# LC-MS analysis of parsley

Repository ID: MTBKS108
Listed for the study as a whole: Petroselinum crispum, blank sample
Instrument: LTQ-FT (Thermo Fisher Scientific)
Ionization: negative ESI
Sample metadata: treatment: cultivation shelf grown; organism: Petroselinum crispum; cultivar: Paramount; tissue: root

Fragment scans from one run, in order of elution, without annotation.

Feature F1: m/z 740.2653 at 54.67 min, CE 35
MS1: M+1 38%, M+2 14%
(254.078,63); (272.089,113); (306.077,167); (564.239,1000); (640.258,50); (692.260,57); (696.333,91); (704.251,94)
(722.262,130)

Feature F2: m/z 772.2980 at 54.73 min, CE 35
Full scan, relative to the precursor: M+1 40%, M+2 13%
(306.081,408); (325.148,475); (502.498,435); (516.977,460); (519.214,441); (520.349,435); (561.198,540); (564.233,416)
(615.799,448); (673.225,480); (675.762,688); (677.033,699); (748.654,850); (750.213,1000)

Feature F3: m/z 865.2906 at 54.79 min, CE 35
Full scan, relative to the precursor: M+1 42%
(311.078,800); (505.187,695); (514.486,340); (517.178,299); (517.219,274); (518.840,359); (519.214,516); (520.470,464)
(560.766,470); (562.957,434); (563.839,865); (634.510,257); (675.760,800); (843.106,1000)

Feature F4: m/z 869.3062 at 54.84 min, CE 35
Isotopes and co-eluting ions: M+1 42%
(272.089,175); (291.143,275); (304.061,427); (561.203,132); (563.841,103); (564.239,277); (596.211,1000); (597.216,85)
(614.746,122); (673.217,137); (740.267,743); (741.257,83); (748.656,97); (851.300,165)

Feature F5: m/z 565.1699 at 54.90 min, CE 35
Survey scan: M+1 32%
(395.116,66); (486.262,70); (520.249,1000); (521.253,418)

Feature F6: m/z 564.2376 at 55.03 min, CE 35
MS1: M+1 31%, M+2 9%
(395.116,46); (486.262,45); (520.250,1000); (521.253,398)

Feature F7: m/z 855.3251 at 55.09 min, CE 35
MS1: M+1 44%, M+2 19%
(306.078,733); (480.708,398); (516.232,263); (517.347,338); (518.589,305); (520.344,257); (520.715,545); (562.957,1000)
(563.838,597); (677.020,365); (726.296,323); (751.786,275); (841.132,294); (843.109,745)

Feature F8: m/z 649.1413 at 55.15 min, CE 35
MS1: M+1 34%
(480.185,299); (480.490,349); (517.355,416); (517.726,1000); (518.344,365); (518.840,306); (519.590,344); (560.327,437)
(562.077,416); (562.957,768); (563.838,361); (610.576,354); (612.655,827); (614.747,680)

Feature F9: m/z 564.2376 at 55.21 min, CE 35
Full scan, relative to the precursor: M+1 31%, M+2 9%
(325.155,717); (329.320,579); (384.338,491); (502.500,518); (516.978,662); (517.357,501); (517.969,617); (520.215,511)
(520.469,1000); (520.837,638); (522.250,792); (560.329,878); (560.771,824); (562.079,798)

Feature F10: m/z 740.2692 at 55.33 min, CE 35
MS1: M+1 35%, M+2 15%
(272.091,176); (306.077,192); (517.722,188); (518.841,149); (519.595,112); (520.342,116); (520.720,125); (560.340,119)
(562.081,235); (562.957,370); (563.838,168); (564.239,370); (565.242,1000); (674.487,177)

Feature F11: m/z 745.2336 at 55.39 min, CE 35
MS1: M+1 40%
(269.046,354); (270.049,78); (475.183,128); (517.723,88); (520.469,41); (545.131,1000); (560.332,57); (560.761,44)
(562.962,54); (563.141,85); (563.837,75); (564.145,44); (614.746,90)

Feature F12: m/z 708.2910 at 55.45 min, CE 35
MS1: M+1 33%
(306.077,1000); (391.472,173); (517.352,349); (517.723,492); (520.214,192); (520.340,387); (561.055,225); (562.080,269)
(562.513,269); (562.956,574); (563.543,211); (563.838,525); (610.577,346); (612.657,689)

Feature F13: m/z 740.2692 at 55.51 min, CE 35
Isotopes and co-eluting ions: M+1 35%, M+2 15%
(325.144,325); (450.957,289); (483.787,271); (502.488,230); (517.350,293); (517.714,481); (517.970,285); (519.213,384)
(520.342,395); (560.751,291); (562.828,228); (562.959,1000); (566.508,234); (614.744,799)

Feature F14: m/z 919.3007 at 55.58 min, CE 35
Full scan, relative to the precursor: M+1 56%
(263.221,371); (482.101,492); (517.729,679); (518.965,330); (519.461,351); (560.767,390); (562.078,678); (562.958,1000)
(612.655,983); (671.975,404); (674.494,481); (748.661,762); (750.218,530); (841.140,337)

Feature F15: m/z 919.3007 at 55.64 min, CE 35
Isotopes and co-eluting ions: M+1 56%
(480.707,284); (502.501,310); (517.722,1000); (518.843,236); (520.467,373); (520.717,427); (560.330,387); (561.633,294)
(562.079,511); (645.509,250); (654.920,242); (674.493,311); (750.218,446); (843.109,784)

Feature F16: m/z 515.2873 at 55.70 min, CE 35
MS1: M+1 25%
(163.877,113); (263.230,187); (354.218,105); (356.099,112); (414.264,352); (439.272,1000); (448.257,159); (471.300,495)
(481.077,111); (481.140,312); (481.574,229); (482.880,161); (496.729,106); (511.229,122)

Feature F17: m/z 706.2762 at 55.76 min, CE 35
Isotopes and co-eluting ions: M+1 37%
(306.077,1000); (325.147,281); (505.488,213); (517.975,223); (518.214,259); (520.341,335); (520.968,257); (560.331,261)
(561.205,770); (562.078,386); (562.956,601); (563.842,310); (612.654,327); (677.027,439)

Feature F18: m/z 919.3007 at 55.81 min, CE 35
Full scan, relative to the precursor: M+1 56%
(425.205,306); (517.723,1000); (517.971,248); (518.828,249); (518.961,259); (520.347,355); (520.474,464); (520.722,369)
(562.961,396); (614.188,352); (674.491,400); (675.755,501); (750.222,448); (789.646,289)

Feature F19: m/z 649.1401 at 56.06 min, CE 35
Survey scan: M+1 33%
(272.089,1000); (281.859,225); (340.139,222); (480.494,349); (517.723,834); (520.342,299); (520.720,278); (560.330,401)
(562.084,208); (562.511,244); (562.957,491); (563.837,530); (607.140,208); (614.195,472)

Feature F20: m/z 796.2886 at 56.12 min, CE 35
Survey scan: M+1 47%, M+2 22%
(254.079,105); (288.066,114); (323.101,121); (375.097,72); (470.149,59); (486.132,129); (504.141,287); (563.839,65)
(580.213,91); (598.227,90); (667.249,501); (748.649,60); (750.212,62); (778.282,1000)

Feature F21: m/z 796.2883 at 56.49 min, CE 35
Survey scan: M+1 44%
(254.078,290); (288.066,250); (291.143,124); (306.077,122); (323.100,347); (341.111,90); (375.099,161); (486.131,331)
(504.141,1000); (538.129,210); (562.960,80); (667.249,141); (744.293,137); (778.281,347)

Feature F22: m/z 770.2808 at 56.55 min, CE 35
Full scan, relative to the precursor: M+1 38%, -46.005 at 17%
(306.077,1000); (450.512,201); (517.723,480); (519.215,207); (520.345,212); (560.330,183); (562.078,262); (562.957,618)
(563.840,401); (675.754,248); (677.028,251); (678.239,227); (720.241,221); (738.257,477)

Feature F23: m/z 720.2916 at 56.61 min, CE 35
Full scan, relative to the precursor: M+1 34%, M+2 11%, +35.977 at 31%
(272.089,434); (306.077,557); (450.514,474); (517.722,555); (519.214,339); (520.343,444); (520.717,560); (560.785,306)
(562.074,545); (562.956,1000); (614.742,429); (674.489,436); (675.759,584); (677.028,603)

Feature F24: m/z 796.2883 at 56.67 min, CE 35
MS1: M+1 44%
(502.499,381); (504.143,959); (505.143,479); (506.142,879); (517.724,1000); (519.213,432); (520.718,432); (560.321,397)
(562.078,404); (562.959,491); (563.841,480); (614.742,517); (677.030,578); (780.282,700)

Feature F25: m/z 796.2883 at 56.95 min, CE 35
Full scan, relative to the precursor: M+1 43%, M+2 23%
(323.099,127); (483.079,114); (486.130,375); (504.141,1000); (517.723,305); (560.328,148); (562.959,222); (612.652,237)
(614.745,265); (667.252,313); (750.223,118); (752.573,111); (778.282,867); (789.697,140)

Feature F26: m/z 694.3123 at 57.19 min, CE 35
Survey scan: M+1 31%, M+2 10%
(254.080,483); (272.089,650); (325.160,455); (341.913,324); (519.215,889); (520.346,407); (531.283,450); (560.765,579)
(561.207,602); (562.958,1000); (565.269,979); (612.656,714); (674.489,492); (675.751,477)

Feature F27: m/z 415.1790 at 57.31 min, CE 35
(136.991,1000); (137.017,168); (140.933,200); (140.943,265); (177.049,187); (192.028,219); (193.193,231); (210.034,179)
(253.745,208); (268.248,189); (286.332,206); (291.143,556); (410.887,175); (410.950,204)

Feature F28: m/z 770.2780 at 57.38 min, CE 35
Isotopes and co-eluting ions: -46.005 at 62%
(306.077,894); (517.724,918); (517.972,417); (519.216,591); (520.718,568); (560.331,593); (561.202,910); (562.958,1000)
(563.841,803); (594.250,964); (612.651,583); (614.747,787); (615.796,406); (734.265,673)

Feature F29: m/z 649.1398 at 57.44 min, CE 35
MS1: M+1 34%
(254.079,170); (272.089,1000); (482.107,51); (502.524,52); (506.441,47); (516.983,46); (517.723,148); (519.216,82)
(560.328,88); (560.761,65); (562.956,112); (563.841,86); (612.658,77); (614.750,121)

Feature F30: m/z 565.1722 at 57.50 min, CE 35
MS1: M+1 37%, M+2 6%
(223.230,285); (361.942,277); (373.130,669); (462.238,271); (517.724,639); (517.973,380); (520.340,276); (520.467,326)
(520.721,633); (560.335,445); (560.768,377); (561.200,1000); (562.516,331); (562.959,816)

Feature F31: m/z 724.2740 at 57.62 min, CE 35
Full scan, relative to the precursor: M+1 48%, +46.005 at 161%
(482.110,314); (510.473,273); (517.356,426); (517.722,1000); (517.968,367); (520.339,293); (520.466,322); (520.722,484)
(562.954,965); (563.842,690); (612.654,551); (615.441,237); (675.754,333); (677.028,609)

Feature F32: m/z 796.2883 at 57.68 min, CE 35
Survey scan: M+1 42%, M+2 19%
(254.078,96); (323.101,56); (417.109,112); (442.141,109); (452.144,86); (470.154,59); (486.130,388); (487.134,112)
(504.140,1000); (505.143,275); (538.127,231); (539.132,65); (667.247,63); (778.279,122)

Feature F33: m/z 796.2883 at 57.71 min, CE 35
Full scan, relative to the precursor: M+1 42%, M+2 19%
(254.078,121); (323.100,96); (341.111,59); (375.099,66); (417.109,113); (442.140,128); (452.142,83); (486.130,374)
(487.134,77); (504.140,1000); (505.143,232); (506.141,61); (520.118,64); (538.128,209)

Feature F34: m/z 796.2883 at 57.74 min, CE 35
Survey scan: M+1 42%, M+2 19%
(394.823,513); (481.140,434); (483.076,533); (502.497,343); (517.720,684); (518.470,367); (519.587,305); (561.201,920)
(561.637,481); (562.073,485); (563.839,1000); (612.651,958); (614.163,468); (677.022,554)

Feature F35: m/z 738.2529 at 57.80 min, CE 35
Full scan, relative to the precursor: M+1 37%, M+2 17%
(306.077,298); (517.723,449); (519.219,353); (520.346,247); (560.317,266); (560.753,262); (562.080,286); (562.222,1000)
(612.653,453); (614.744,538); (675.763,279); (677.033,254); (694.257,336); (720.238,328)

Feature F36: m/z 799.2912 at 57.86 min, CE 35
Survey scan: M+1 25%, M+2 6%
(481.138,379); (504.144,1000); (505.145,793); (506.141,955); (520.719,447); (561.202,539); (562.081,432); (563.843,574)
(610.571,395); (612.655,404); (677.021,418); (747.101,370); (750.214,542); (780.285,444)

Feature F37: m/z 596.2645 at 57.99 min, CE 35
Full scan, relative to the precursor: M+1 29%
(163.868,150); (173.041,150); (254.079,805); (272.089,1000); (304.062,222); (394.844,160); (519.219,210); (520.470,290)
(520.722,276); (559.887,166); (560.326,271); (561.200,333); (562.958,610); (564.236,243)

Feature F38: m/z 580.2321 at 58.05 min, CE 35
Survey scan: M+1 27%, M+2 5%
(254.079,429); (272.090,415); (307.137,410); (428.113,857); (448.547,385); (450.510,320); (481.783,367); (517.722,1000)
(519.219,661); (519.963,266); (520.473,376); (520.718,570); (562.956,602); (563.840,566)

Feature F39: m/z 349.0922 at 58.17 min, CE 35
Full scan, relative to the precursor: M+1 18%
(123.984,285); (147.807,209); (147.822,231); (147.827,204); (176.061,226); (176.122,226); (179.840,322); (201.019,1000)
(207.118,314); (207.140,263); (218.774,246); (218.779,269); (234.188,248); (307.976,224)

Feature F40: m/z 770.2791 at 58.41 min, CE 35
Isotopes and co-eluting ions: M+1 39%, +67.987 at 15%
(284.766,282); (306.076,522); (502.509,380); (519.218,428); (520.720,698); (561.200,804); (561.633,346); (562.081,449)
(563.838,795); (612.648,393); (614.748,856); (671.975,355); (750.218,1000); (751.027,337)

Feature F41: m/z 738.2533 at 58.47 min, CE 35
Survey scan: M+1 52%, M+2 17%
(231.045,100); (240.099,129); (257.060,90); (291.143,85); (325.152,86); (359.140,74); (369.142,95); (385.120,117)
(403.130,1000); (404.133,126); (429.110,51); (447.120,426); (448.122,59); (481.108,128)

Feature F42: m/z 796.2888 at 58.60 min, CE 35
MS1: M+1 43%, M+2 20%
(254.078,236); (288.066,245); (306.077,124); (323.100,273); (375.098,253); (452.143,146); (486.130,455); (504.140,1000)
(505.143,231); (520.115,124); (538.128,480); (667.250,144); (744.293,156); (778.279,234)

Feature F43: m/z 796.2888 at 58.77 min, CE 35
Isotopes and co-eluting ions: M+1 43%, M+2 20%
(254.079,132); (288.066,182); (306.075,96); (323.100,90); (375.097,151); (486.131,371); (504.141,1000); (520.114,132)
(538.129,394); (563.842,97); (667.251,188); (744.294,156); (747.096,96); (778.283,385)

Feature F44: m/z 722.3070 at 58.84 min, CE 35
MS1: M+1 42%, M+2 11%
(306.077,877); (481.139,526); (483.074,527); (517.724,885); (519.217,1000); (520.344,338); (520.469,568); (560.326,476)
(560.766,499); (562.088,608); (562.965,413); (563.844,792); (612.652,752); (677.032,771)

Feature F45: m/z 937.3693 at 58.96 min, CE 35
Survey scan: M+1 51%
(483.726,188); (516.981,182); (518.341,172); (518.841,216); (520.339,178); (520.722,250); (520.842,190); (562.953,220)
(563.842,458); (612.654,312); (664.274,1000); (673.227,396); (677.027,228); (750.217,385)

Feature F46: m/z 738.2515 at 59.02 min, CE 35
(306.078,293); (413.163,220); (517.723,225); (519.596,216); (520.467,258); (520.719,334); (560.331,296); (562.957,653)
(563.842,266); (564.238,1000); (609.806,207); (610.574,262); (612.647,350); (673.225,580)

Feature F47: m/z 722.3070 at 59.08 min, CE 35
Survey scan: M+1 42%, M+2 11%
(272.089,323); (378.842,249); (517.351,431); (517.725,875); (520.339,255); (520.721,441); (561.198,364); (562.955,1000)
(563.838,295); (612.652,427); (615.797,318); (662.240,297); (668.870,250); (675.761,503)

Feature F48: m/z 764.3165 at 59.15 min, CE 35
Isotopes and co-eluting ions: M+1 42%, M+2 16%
(290.930,187); (325.159,175); (506.156,1000); (517.352,166); (519.217,217); (520.469,209); (520.723,227); (560.331,224)
(562.073,162); (562.954,519); (614.182,221); (675.767,174); (748.649,196); (750.211,356)

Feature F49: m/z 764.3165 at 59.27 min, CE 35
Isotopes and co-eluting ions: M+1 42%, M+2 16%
(256.094,86); (488.147,75); (506.157,1000); (507.160,248); (508.157,41)

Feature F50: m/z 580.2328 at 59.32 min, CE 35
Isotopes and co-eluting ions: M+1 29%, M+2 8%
(156.920,199); (275.276,254); (480.494,410); (501.264,228); (517.723,1000); (517.968,354); (518.962,335); (519.217,286)
(519.589,291); (520.341,326); (520.717,344); (560.326,606); (562.063,308); (563.847,197)

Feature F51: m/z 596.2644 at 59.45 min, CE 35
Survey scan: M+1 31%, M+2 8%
(210.089,50); (254.078,283); (263.216,46); (272.089,399); (306.077,80); (323.169,89); (435.193,59); (517.723,153)
(519.594,53); (520.718,53); (560.327,73); (560.766,57); (561.642,54); (564.239,1000)

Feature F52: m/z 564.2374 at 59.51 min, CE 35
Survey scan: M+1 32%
(270.049,303); (272.090,503); (306.078,447); (482.110,417); (517.722,1000); (518.846,255); (519.215,483); (519.713,262)
(520.347,285); (520.721,255); (520.973,240); (560.332,300); (560.766,341); (561.199,306)

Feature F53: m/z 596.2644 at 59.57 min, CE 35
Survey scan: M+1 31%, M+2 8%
(254.079,342); (272.089,629); (448.820,129); (480.499,185); (517.351,132); (517.721,517); (520.470,227); (520.720,144)
(559.900,145); (561.199,229); (562.960,223); (563.836,163); (564.240,1000); (565.239,140)

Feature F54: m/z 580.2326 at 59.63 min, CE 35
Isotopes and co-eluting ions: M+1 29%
(253.047,1000); (306.077,876); (325.147,365); (327.755,356); (340.660,306); (400.714,307); (425.195,340); (480.496,538)
(517.727,709); (519.213,822); (519.719,465); (520.468,451); (520.718,640); (562.952,485)

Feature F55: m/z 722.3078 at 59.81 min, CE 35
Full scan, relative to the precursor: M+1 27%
(188.918,354); (291.047,379); (480.499,542); (502.514,538); (517.966,486); (519.096,337); (520.721,547); (560.765,589)
(561.204,602); (563.841,668); (612.647,1000); (673.229,693); (675.762,807); (676.601,480)

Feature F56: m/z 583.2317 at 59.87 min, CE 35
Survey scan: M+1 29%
(225.052,214); (253.047,1000); (271.057,50); (306.077,64); (480.496,44); (483.075,58); (517.353,57); (518.094,40)
(560.326,74); (562.075,54); (562.349,43); (562.954,97); (563.845,63)

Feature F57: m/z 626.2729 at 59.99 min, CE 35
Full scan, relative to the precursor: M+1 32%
(353.180,667); (416.504,293); (516.113,290); (516.232,355); (517.976,534); (518.352,390); (520.347,363); (520.723,677)
(561.197,566); (563.143,390); (563.841,1000); (610.580,593); (612.651,883); (614.743,879)

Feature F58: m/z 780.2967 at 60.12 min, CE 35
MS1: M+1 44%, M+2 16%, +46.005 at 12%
(483.077,139); (486.132,163); (504.142,444); (517.722,268); (519.208,138); (519.591,121); (520.345,101); (522.152,1000)
(673.228,186); (674.484,113); (675.761,183); (747.099,194); (750.215,140); (762.294,102)

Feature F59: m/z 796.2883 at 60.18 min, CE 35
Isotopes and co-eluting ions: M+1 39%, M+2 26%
(254.078,130); (288.066,199); (306.077,112); (323.100,173); (375.099,180); (452.143,139); (486.130,440); (504.141,1000)
(517.722,133); (667.248,316); (700.299,97); (744.295,366); (762.304,138); (778.281,937)

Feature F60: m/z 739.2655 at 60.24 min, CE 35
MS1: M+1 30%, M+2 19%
(405.269,299); (425.211,319); (481.143,360); (483.078,493); (517.973,336); (519.216,439); (520.467,392); (520.713,384)
(520.975,379); (560.329,512); (562.960,1000); (614.173,306); (643.606,289); (673.232,892)

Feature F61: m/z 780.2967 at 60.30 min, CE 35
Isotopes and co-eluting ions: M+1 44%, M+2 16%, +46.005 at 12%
(480.171,266); (483.718,425); (517.349,228); (517.722,639); (519.217,556); (520.720,467); (560.332,624); (562.079,400)
(562.959,1000); (563.841,538); (612.322,226); (612.651,628); (614.194,275); (618.179,225)

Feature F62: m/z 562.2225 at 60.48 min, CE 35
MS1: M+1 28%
(163.953,221); (242.182,142); (263.140,164); (282.033,196); (349.150,251); (460.281,160); (483.075,405); (513.760,144)
(516.985,258); (517.724,1000); (518.838,256); (519.210,287); (520.225,294); (520.467,343)

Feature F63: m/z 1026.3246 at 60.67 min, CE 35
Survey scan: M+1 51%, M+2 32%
(517.723,78); (519.217,63); (520.717,46); (561.206,60); (562.082,46); (563.838,70); (614.750,55); (734.174,56)
(747.093,60); (750.148,105); (768.165,1000); (962.255,98); (967.429,48); (982.338,68)

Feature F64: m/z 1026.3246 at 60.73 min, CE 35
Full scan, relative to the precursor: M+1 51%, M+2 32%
(517.724,122); (519.213,53); (560.329,78); (562.958,110); (614.746,68); (734.172,65); (750.174,166); (768.165,1000)
(769.169,183); (789.654,49); (843.107,80); (959.699,71); (962.261,115); (982.327,47)

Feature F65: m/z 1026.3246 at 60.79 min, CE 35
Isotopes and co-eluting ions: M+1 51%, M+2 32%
(517.349,114); (517.724,191); (560.333,122); (561.199,143); (612.657,130); (747.107,152); (751.154,116); (768.166,561)
(769.168,1000); (770.159,97); (841.131,119); (959.703,211); (962.265,244); (964.842,147)

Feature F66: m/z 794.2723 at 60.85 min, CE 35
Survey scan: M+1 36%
(479.851,393); (516.974,511); (517.724,1000); (518.841,367); (520.340,457); (560.326,736); (562.082,620); (610.571,423)
(612.648,536); (665.249,343); (673.237,692); (748.656,736); (750.205,929); (776.268,447)

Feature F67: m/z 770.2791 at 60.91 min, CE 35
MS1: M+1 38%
(450.790,228); (483.071,310); (517.723,1000); (519.216,434); (519.594,253); (562.077,380); (562.957,502); (563.841,400)
(610.579,312); (612.652,521); (673.235,408); (726.295,331); (737.430,244); (750.221,390)

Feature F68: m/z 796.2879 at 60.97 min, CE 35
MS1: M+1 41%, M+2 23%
(254.079,185); (286.050,141); (323.100,84); (452.142,108); (504.141,75); (517.724,95); (562.956,93); (563.839,89)
(580.219,165); (598.227,99); (667.250,341); (709.257,80); (734.293,107); (778.282,1000)

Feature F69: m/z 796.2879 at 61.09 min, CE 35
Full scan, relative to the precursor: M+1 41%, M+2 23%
(254.078,232); (286.050,164); (452.145,170); (504.142,154); (517.723,235); (562.955,177); (580.218,305); (598.226,169)
(649.237,203); (667.250,758); (668.249,174); (734.294,224); (778.280,1000); (779.286,270)

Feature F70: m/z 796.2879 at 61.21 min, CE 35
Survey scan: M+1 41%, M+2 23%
(481.784,273); (517.725,1000); (519.587,281); (560.329,426); (562.956,319); (563.840,431); (614.745,730); (673.227,391)
(674.491,331); (677.026,400); (747.100,651); (750.211,534); (779.290,915); (780.288,391)

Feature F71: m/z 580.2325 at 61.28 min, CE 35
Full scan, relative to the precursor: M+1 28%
(254.079,719); (272.089,954); (307.137,698); (425.175,254); (517.375,261); (517.725,1000); (518.967,292); (519.213,487)
(519.585,415); (520.215,344); (520.467,420); (520.715,461); (561.199,706); (562.958,885)

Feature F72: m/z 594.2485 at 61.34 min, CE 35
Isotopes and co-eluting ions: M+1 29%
(153.867,221); (336.088,1000); (392.462,148); (481.780,163); (482.207,148); (482.424,139); (516.972,143); (518.098,312)
(518.343,205); (520.470,279); (520.722,394); (560.328,389); (562.953,365); (563.841,365)

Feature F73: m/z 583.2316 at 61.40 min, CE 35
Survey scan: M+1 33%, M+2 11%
(225.052,288); (253.047,1000); (304.062,159); (421.230,112); (483.395,113); (517.723,487); (517.970,133); (518.209,105)
(518.837,156); (519.595,129); (520.721,156); (560.770,198); (562.078,161); (563.841,235)

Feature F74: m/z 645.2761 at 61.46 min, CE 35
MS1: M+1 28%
(392.280,262); (482.104,358); (517.722,1000); (518.962,266); (519.221,583); (527.728,253); (560.331,283); (561.203,730)
(562.956,743); (563.839,480); (605.909,260); (612.654,730); (614.750,771); (615.801,301)

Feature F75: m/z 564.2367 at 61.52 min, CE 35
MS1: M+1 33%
(179.045,294); (210.089,356); (254.079,669); (269.047,260); (272.089,1000); (306.077,852); (450.507,280); (483.072,224)
(497.359,216); (517.720,463); (517.972,247); (518.841,206); (519.715,251); (546.231,320)

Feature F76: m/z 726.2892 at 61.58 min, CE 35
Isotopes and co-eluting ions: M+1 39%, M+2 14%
(254.079,64); (272.089,68); (288.067,51); (306.077,1000); (378.098,50); (468.130,390); (564.240,89)

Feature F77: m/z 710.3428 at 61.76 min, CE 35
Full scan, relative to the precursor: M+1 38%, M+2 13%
(307.093,316); (482.110,339); (517.725,498); (519.216,512); (520.473,451); (560.325,519); (560.768,397); (562.959,1000)
(563.846,560); (564.105,268); (610.578,300); (614.747,686); (671.965,377); (691.287,365)

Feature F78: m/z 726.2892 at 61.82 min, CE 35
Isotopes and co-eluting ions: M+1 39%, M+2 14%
(306.077,816); (468.129,1000); (480.496,151); (481.138,225); (483.078,184); (516.982,143); (517.722,409); (518.349,144)
(519.220,291); (520.719,238); (561.208,276); (562.959,395); (563.838,244); (564.241,230)

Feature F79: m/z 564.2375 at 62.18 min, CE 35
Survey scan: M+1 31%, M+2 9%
(184.077,445); (272.088,593); (306.075,775); (435.194,478); (450.511,391); (481.232,511); (482.111,612); (516.969,560)
(517.345,498); (519.214,1000); (520.470,624); (520.730,480); (546.231,409); (560.326,760)

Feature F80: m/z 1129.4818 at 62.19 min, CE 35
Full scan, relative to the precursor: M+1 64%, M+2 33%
(517.724,674); (517.975,339); (518.095,348); (520.720,335); (562.959,1000); (612.661,500); (614.751,589); (750.210,400)
(751.766,319); (962.267,498); (964.842,770); (967.436,470); (1105.424,392); (1127.671,556)

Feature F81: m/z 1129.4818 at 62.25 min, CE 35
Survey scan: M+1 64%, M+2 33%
(520.471,589); (561.202,665); (562.957,957); (610.565,490); (612.648,485); (677.028,571); (747.096,490); (750.214,1000)
(841.145,457); (964.843,899); (967.441,920); (1120.625,568); (1124.122,763); (1127.667,540)

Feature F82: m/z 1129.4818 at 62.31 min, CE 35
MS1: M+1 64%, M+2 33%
(483.076,458); (483.735,434); (517.721,610); (519.219,804); (560.330,496); (561.203,729); (563.842,565); (610.579,441)
(612.652,448); (614.168,769); (673.236,906); (750.218,792); (962.253,1000); (964.852,859)

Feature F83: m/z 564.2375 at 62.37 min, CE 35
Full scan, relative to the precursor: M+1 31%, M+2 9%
(394.455,316); (479.790,334); (480.121,312); (481.780,403); (482.005,300); (483.726,504); (517.352,768); (517.722,978)
(519.963,497); (520.225,301); (527.139,288); (560.326,1000); (561.887,347); (562.077,925)

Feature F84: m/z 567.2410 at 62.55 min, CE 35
(221.101,211); (266.233,193); (425.212,296); (483.072,344); (517.722,1000); (517.970,243); (518.100,274); (518.354,186)
(519.216,609); (520.469,283); (520.724,344); (520.840,195); (560.327,515); (563.840,494)

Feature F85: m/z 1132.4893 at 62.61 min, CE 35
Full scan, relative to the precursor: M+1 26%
(517.722,1000); (517.972,380); (520.718,498); (562.958,632); (563.836,739); (614.748,721); (675.756,472); (747.104,477)
(750.215,620); (841.145,378); (959.699,633); (964.850,426); (967.425,619); (1127.658,608)

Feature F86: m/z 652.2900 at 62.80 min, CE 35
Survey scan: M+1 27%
(341.129,88); (394.129,1000); (443.070,99); (483.074,177); (517.722,354); (517.978,137); (519.216,215); (520.223,100)
(520.471,145); (562.077,193); (563.838,226); (598.206,73); (614.746,267); (624.750,99)

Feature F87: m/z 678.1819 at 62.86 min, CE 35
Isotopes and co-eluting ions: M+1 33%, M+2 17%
(290.921,378); (450.507,439); (516.735,393); (516.980,390); (517.724,964); (517.976,533); (518.843,429); (520.344,397)
(562.955,448); (612.652,497); (614.748,1000); (615.802,590); (674.493,393); (675.756,647)

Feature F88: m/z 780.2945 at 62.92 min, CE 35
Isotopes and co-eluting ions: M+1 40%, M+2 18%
(448.260,330); (517.721,1000); (518.096,454); (519.217,787); (520.352,347); (520.473,326); (520.716,382); (560.325,573)
(561.202,401); (562.957,834); (614.195,399); (675.760,606); (748.654,324); (750.213,496)

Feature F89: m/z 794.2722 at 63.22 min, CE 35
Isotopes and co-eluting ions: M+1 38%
(436.944,323); (517.471,349); (517.720,1000); (519.218,662); (520.471,455); (520.722,477); (560.326,657); (561.200,439)
(562.957,701); (563.843,521); (671.958,341); (677.029,425); (748.656,495); (750.224,576)

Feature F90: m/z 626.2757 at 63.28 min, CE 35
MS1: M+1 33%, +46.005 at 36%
(353.180,1000); (482.103,452); (516.977,495); (517.722,677); (517.971,378); (519.221,673); (520.341,394); (520.722,646)
(560.758,407); (561.196,539); (562.077,427); (563.844,824); (614.193,345); (614.750,885)

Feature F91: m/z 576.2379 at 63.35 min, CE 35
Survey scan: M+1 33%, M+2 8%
(254.079,1000); (272.089,412); (325.148,255); (394.826,185); (447.198,200); (483.077,264); (498.260,303); (516.981,223)
(517.718,365); (558.229,357); (560.331,215); (561.198,226); (562.962,375); (563.844,202)
